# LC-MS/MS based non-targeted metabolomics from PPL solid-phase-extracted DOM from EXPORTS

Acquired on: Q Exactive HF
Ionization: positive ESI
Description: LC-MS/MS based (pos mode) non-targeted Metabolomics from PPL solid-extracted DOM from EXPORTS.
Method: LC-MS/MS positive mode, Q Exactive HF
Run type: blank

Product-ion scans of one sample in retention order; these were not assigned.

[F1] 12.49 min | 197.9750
62.982:100 85.998:16 90.977:9 129.988:74 142.159:22

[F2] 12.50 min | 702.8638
74.097:3 89.060:3 90.977:73 158.964:59 175.035:2 217.177:13 226.952:100 303.336:4 340.727:2 362.926:5

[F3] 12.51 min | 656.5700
72.950:3 72.955:2 74.096:1 164.134:1 164.151:1 375.298:36 457.376:29 656.570:100

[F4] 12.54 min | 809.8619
62.982:7 67.064:7 90.977:62 129.988:90 158.964:43 197.975:24 226.952:76 265.962:100 303.307:9 303.341:14

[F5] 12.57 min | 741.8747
62.982:10 90.977:60 129.988:100 158.964:44 195.027:5 197.975:22 226.951:62 265.962:84 386.932:4 671.648:5

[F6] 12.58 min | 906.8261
74.097:7 90.977:50 127.078:5 158.964:51 226.952:100 303.343:6 304.669:4 362.926:26 430.912:9 627.411:5

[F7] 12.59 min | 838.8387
90.977:47 158.964:38 217.780:16 226.952:100 252.262:3 294.939:4 303.328:6 317.278:3 362.926:15 430.914:4

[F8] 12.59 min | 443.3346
102.987:5 185.030:10 229.094:5 303.332:12 348.914:6 443.336:100

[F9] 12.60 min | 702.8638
74.097:2 90.977:78 139.976:2 158.964:64 226.952:100 294.940:3 303.340:4 362.925:5 534.135:2 700.727:2

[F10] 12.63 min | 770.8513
74.097:4 89.898:2 90.977:55 129.988:4 158.964:48 224.169:3 226.928:2 226.951:100 362.928:8 597.645:3

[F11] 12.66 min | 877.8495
90.977:41 129.988:61 158.964:47 197.975:18 226.951:73 265.962:100 303.314:10 303.352:8 362.925:8 401.936:14

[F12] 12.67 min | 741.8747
62.982:12 90.977:70 129.988:100 158.964:50 197.975:29 218.212:17 226.952:74 265.962:85 303.338:6 561.973:5

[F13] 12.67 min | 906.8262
74.097:4 90.977:43 158.964:42 216.825:20 226.951:100 294.938:5 303.316:4 362.928:17 430.913:9 777.899:3

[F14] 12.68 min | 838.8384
68.051:3 90.977:52 158.964:50 226.952:100 294.939:5 303.321:5 362.928:19 430.915:5 476.820:3 667.026:3

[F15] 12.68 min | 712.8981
62.982:15 64.978:7 90.977:34 129.988:100 158.964:16 197.975:18 226.952:11 236.986:8 265.963:45 304.973:20

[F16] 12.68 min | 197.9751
50.026:4 62.982:100 85.999:12 90.977:8 114.962:4 129.988:82 142.159:20

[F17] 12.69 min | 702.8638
69.961:2 90.977:67 158.964:56 211.759:2 226.952:100 294.940:2 303.326:5 362.927:5 424.177:2

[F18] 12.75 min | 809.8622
74.097:6 90.977:55 129.988:91 158.964:47 197.974:25 224.237:5 226.951:89 265.963:100 303.342:12 401.941:8

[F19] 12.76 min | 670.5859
74.097:6 84.895:2 90.977:2 262.008:2 303.330:4 389.313:26 471.393:25 481.990:2 652.990:2 670.585:100

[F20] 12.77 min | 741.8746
62.982:10 90.977:71 129.988:100 147.841:4 158.964:55 197.974:21 198.957:5 224.171:6 226.951:78 265.962:100

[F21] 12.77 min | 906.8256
90.977:42 158.964:49 170.086:3 224.176:4 226.926:6 226.952:100 294.937:5 344.767:4 362.926:20 430.913:8

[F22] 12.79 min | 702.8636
90.977:70 151.980:1 158.964:64 226.952:100 229.236:1 294.940:3 303.327:6 362.923:4 405.741:2 563.841:1

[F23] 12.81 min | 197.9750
62.982:100 69.070:3 85.998:13 90.977:9 129.988:68 142.159:16

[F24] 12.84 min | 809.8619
62.982:11 90.977:58 129.988:82 134.831:5 158.964:53 197.975:20 226.952:78 265.962:100 303.311:8 401.937:5

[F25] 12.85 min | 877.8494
90.977:66 129.988:90 158.964:53 197.973:25 198.957:6 226.952:100 265.962:99 333.950:6 362.927:20 401.939:17

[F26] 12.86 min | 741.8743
62.982:9 74.097:6 90.977:75 129.988:95 158.964:52 197.975:27 198.957:4 226.951:68 265.962:100 303.334:8

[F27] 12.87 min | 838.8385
90.977:45 129.987:3 158.964:48 226.931:2 226.951:100 294.938:5 303.319:7 362.926:18 397.784:2 430.913:4

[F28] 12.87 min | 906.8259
90.977:42 158.964:50 219.148:10 226.952:100 294.938:6 362.927:18 398.129:3 430.913:9 702.414:3 733.808:3

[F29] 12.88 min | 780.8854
62.982:10 74.097:11 90.977:26 129.988:100 158.964:23 197.975:15 220.010:22 226.951:14 265.963:61 304.974:23

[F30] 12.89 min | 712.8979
62.983:12 90.977:33 129.988:100 158.964:20 171.148:11 197.975:29 226.951:12 236.986:11 265.962:55 304.973:31

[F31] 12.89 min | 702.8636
90.977:64 158.964:57 226.914:2 226.952:100 294.938:2 303.313:3 362.926:7 408.796:1 469.916:1 677.013:1

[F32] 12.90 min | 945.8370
90.977:49 129.988:66 158.964:51 197.976:22 226.951:100 265.963:93 303.322:15 362.928:20 401.934:14 430.918:7

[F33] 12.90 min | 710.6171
57.067:5 177.017:5 216.920:13 216.944:24 303.326:10 431.360:28 511.425:23 591.437:6 710.617:100

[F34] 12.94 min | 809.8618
62.982:10 74.097:6 90.977:68 129.988:93 158.964:49 197.974:22 226.951:82 265.962:100 303.336:13 401.938:9

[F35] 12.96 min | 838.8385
74.097:2 90.977:46 158.964:51 224.175:2 226.951:100 294.938:6 362.927:16 430.913:5 524.349:2 699.673:2

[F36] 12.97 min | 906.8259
90.977:37 158.964:47 226.951:100 294.939:5 303.318:6 362.925:21 411.952:2 430.915:8 753.480:3 842.096:2

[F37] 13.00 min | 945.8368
90.977:52 129.988:76 158.964:50 197.975:19 226.952:100 265.962:97 303.316:8 362.925:18 401.936:19 469.929:8

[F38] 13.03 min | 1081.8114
90.977:38 129.988:44 158.964:46 226.951:100 265.962:75 303.337:21 362.927:17 401.935:28 430.914:15 469.928:18

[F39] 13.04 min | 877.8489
62.982:6 90.977:55 129.988:73 158.964:56 197.975:22 226.951:92 265.962:100 362.924:11 401.936:20 469.925:6

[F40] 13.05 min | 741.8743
62.982:10 90.977:70 129.988:90 158.964:50 197.975:25 198.956:7 226.951:70 265.963:100 303.335:9 401.936:5

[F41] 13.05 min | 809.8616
62.982:12 90.977:71 129.988:93 158.964:50 197.975:23 216.985:25 226.952:90 265.962:100 303.319:7 401.933:8

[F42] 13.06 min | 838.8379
90.977:47 108.086:2 158.964:55 216.930:11 226.951:100 254.911:2 294.939:6 303.337:3 362.926:19 430.915:6

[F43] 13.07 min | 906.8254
90.977:35 158.964:44 216.801:3 216.827:9 226.951:100 294.939:6 303.346:2 362.927:18 430.915:6 519.492:2

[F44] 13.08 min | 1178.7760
90.977:24 158.964:34 224.174:5 226.951:100 265.962:4 294.942:6 362.926:27 430.912:24 498.902:7 566.890:4

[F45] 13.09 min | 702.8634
90.977:65 129.988:1 158.964:58 226.931:2 226.951:100 294.940:3 303.338:1 340.148:1 362.923:5 580.627:1

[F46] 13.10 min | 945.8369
90.977:46 129.988:67 158.964:48 197.975:16 226.952:100 265.962:97 303.339:11 362.927:13 401.936:14 430.917:8

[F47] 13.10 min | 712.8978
62.982:10 74.097:5 90.977:31 129.988:100 158.964:19 197.975:18 226.951:15 236.986:11 265.962:45 304.973:22

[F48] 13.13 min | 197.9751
62.982:100 85.998:11 90.977:9 129.988:72 142.159:18

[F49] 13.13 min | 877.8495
62.982:6 90.977:52 129.988:64 158.964:51 197.975:17 226.952:92 265.962:100 362.925:12 401.938:18 480.243:5

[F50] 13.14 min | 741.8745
62.982:8 90.977:70 129.988:100 158.964:53 197.975:28 226.952:74 265.963:95 265.995:6 303.314:6 401.938:7

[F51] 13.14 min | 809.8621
62.982:10 90.977:65 129.988:99 158.964:54 197.974:25 226.952:79 265.962:100 303.316:10 362.925:7 401.937:5

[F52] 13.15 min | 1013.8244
90.977:47 129.988:66 158.964:49 197.976:20 226.951:100 265.963:90 303.328:23 362.928:21 401.938:19 469.925:12

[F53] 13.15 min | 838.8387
74.097:2 90.977:50 158.964:55 226.952:100 288.207:2 294.939:6 303.334:3 362.927:21 430.916:5 508.603:2

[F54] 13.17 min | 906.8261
90.977:46 129.988:2 158.964:48 219.997:6 226.926:4 226.952:100 230.024:2 294.940:4 362.926:21 430.913:7

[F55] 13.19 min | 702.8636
74.097:2 90.977:73 129.988:1 158.964:61 226.952:100 294.940:3 303.338:2 305.779:1 362.928:6 523.110:1

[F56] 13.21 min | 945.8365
90.977:54 129.988:63 158.964:46 197.975:22 224.181:7 226.951:96 265.962:100 362.927:18 401.936:16 469.923:11

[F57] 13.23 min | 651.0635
74.097:7 90.977:24 142.939:17 158.964:8 226.951:5 303.319:2 311.126:100 352.154:4 379.114:31 447.100:5

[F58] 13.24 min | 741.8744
62.982:8 90.977:72 129.988:100 158.964:50 197.976:24 217.254:31 226.952:82 250.195:8 265.963:98 303.324:6

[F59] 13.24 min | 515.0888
90.977:12 142.939:25 158.963:2 303.315:2 311.126:100 311.158:2 329.139:2 352.152:6 379.114:10 406.769:1

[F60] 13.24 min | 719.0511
90.977:26 142.939:13 158.964:11 224.169:3 226.951:8 311.126:100 352.154:4 379.114:29 447.100:13 549.915:2

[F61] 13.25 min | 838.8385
90.977:40 158.964:44 169.064:2 218.016:11 226.926:5 226.952:100 294.939:7 362.927:17 417.931:2 430.913:7

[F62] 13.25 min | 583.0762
74.097:4 90.977:26 106.951:2 142.939:25 158.964:10 226.953:2 303.346:3 311.126:100 352.151:5 379.114:13

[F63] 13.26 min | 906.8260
74.097:4 90.977:44 158.964:48 176.860:4 226.951:100 272.925:4 294.937:6 303.335:7 362.926:26 430.913:10

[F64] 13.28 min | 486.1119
62.982:13 90.977:5 129.988:21 142.939:37 216.768:8 303.331:6 311.126:100 352.150:5

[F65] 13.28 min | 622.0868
62.982:10 74.097:10 90.977:14 129.988:41 142.938:26 224.175:6 311.127:100 352.153:5 379.115:9 418.126:8

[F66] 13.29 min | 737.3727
74.097:12 81.928:4 91.970:4 226.240:4 267.981:3 299.787:4 303.327:11 617.423:22 737.374:100

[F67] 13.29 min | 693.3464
52.010:3 77.037:4 90.977:5 103.849:3 105.018:3 142.939:3 216.936:19 303.340:5 573.398:25 693.347:100

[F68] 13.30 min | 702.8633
74.097:9 75.100:2 90.977:66 129.987:2 144.954:1 158.964:57 226.931:2 226.951:100 294.940:3 362.926:6

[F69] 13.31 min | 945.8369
90.977:59 129.988:66 158.964:46 197.975:24 226.952:95 265.963:100 303.315:17 303.353:10 362.925:18 401.937:15

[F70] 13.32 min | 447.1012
64.978:2 90.977:11 106.951:4 108.145:2 142.939:41 158.965:3 303.332:8 311.126:100 352.152:4 407.801:2

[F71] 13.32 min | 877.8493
90.977:49 129.988:64 132.861:4 158.965:40 197.975:23 226.951:81 265.962:100 362.926:13 401.937:14 508.972:4

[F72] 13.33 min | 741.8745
62.983:13 90.977:63 129.988:95 158.964:49 197.975:29 226.952:75 265.962:100 265.994:6 303.333:8 362.926:5

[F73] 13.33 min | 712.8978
62.982:15 90.977:29 129.988:100 158.964:17 197.975:18 226.951:12 236.986:16 265.962:53 303.343:16 304.972:25

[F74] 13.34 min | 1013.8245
90.977:46 129.988:60 158.964:46 197.975:14 226.951:94 265.963:100 303.330:23 362.926:23 401.937:18 469.921:15

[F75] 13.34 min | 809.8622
62.982:7 74.097:6 90.977:77 129.988:99 158.964:55 197.975:25 218.269:20 226.952:83 265.962:100 401.935:6

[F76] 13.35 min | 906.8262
90.977:41 129.988:2 158.964:47 226.952:100 265.965:2 294.940:5 303.313:2 362.926:19 430.916:9 602.438:2

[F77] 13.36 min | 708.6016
74.097:6 200.947:5 224.171:8 360.906:5 427.331:41 429.345:40 577.083:6 708.601:100

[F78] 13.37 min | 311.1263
50.047:3 142.939:100 292.170:3 303.327:10 311.126:53

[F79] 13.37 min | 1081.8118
90.977:34 129.988:44 158.964:36 197.974:14 226.952:100 265.962:68 362.925:17 401.937:24 430.912:12 469.923:13

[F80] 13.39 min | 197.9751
62.982:100 69.052:3 85.998:13 90.977:9 111.015:3 129.988:76 142.159:20

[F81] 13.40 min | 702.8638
90.977:66 158.942:1 158.964:61 224.759:2 226.951:100 294.939:2 362.926:5 549.396:1

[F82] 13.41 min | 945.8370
90.977:51 129.988:66 158.964:49 197.975:16 226.952:94 265.963:100 294.938:6 362.927:16 401.937:14 430.913:7

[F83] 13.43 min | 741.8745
62.982:10 90.977:63 129.988:88 158.964:48 197.975:26 226.951:67 265.962:100 401.937:4 635.655:4 635.791:3

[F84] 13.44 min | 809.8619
62.982:12 90.977:60 129.988:89 158.964:55 197.975:25 219.017:9 226.952:68 265.962:100 362.928:7 401.934:6

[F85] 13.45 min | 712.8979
62.982:16 90.977:32 129.988:100 158.964:18 197.975:17 224.163:9 226.951:15 236.985:15 265.963:52 304.972:16

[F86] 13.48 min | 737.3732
74.097:12 81.928:6 90.977:4 106.001:3 218.257:16 303.334:4 430.064:4 617.422:23 659.941:3 737.372:100

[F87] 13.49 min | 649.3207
251.992:4 277.058:4 365.746:5 409.694:5 529.378:20 649.323:100

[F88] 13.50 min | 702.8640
89.060:1 90.977:65 129.988:1 158.964:62 226.952:100 226.973:1 294.939:3 303.322:2 362.926:4 547.737:1

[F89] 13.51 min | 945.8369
90.977:58 129.988:67 158.964:56 197.975:25 224.761:9 226.952:98 265.963:100 362.926:17 401.939:24 430.911:7

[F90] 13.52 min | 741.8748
59.971:3 62.982:11 80.086:3 90.977:66 129.988:92 158.964:49 197.975:27 198.959:3 226.952:77 265.962:100

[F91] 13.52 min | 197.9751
62.982:100 67.049:3 85.998:11 90.977:12 126.995:3 129.988:76 142.159:15

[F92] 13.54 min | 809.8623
62.982:7 90.977:52 129.988:75 158.964:42 197.975:20 219.021:13 226.951:71 265.962:100 303.326:4 362.926:5

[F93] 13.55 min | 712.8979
62.982:11 90.977:22 129.988:100 158.964:11 197.975:18 226.953:10 236.986:7 265.963:52 303.320:19 304.974:24

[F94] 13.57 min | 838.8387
74.097:2 90.977:44 143.003:2 158.964:44 224.176:2 226.952:100 294.939:6 362.925:19 430.912:5 469.949:2

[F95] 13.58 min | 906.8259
90.977:40 93.968:2 158.964:47 226.952:100 294.940:5 303.310:3 303.342:3 362.928:19 362.974:3 430.913:8

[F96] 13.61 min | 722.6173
129.988:1 154.122:2 186.149:4 216.813:6 271.756:1 303.328:2 441.345:29 443.361:29 612.636:1 722.617:100

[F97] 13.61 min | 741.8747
62.982:9 90.977:65 129.988:99 158.964:56 197.975:24 198.957:5 226.952:78 265.963:100 303.320:9 401.938:5

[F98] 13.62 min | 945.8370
90.977:62 129.988:64 158.964:45 197.975:22 226.952:100 265.963:97 294.938:7 362.928:19 401.937:17 784.932:6

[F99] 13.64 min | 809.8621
62.982:7 90.977:75 129.988:100 158.964:65 197.975:28 219.013:7 219.038:7 226.952:80 265.962:92 401.936:8

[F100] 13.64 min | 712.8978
62.982:12 90.977:31 129.988:100 158.964:18 197.975:19 226.951:14 236.985:11 265.963:45 304.975:22 543.941:5
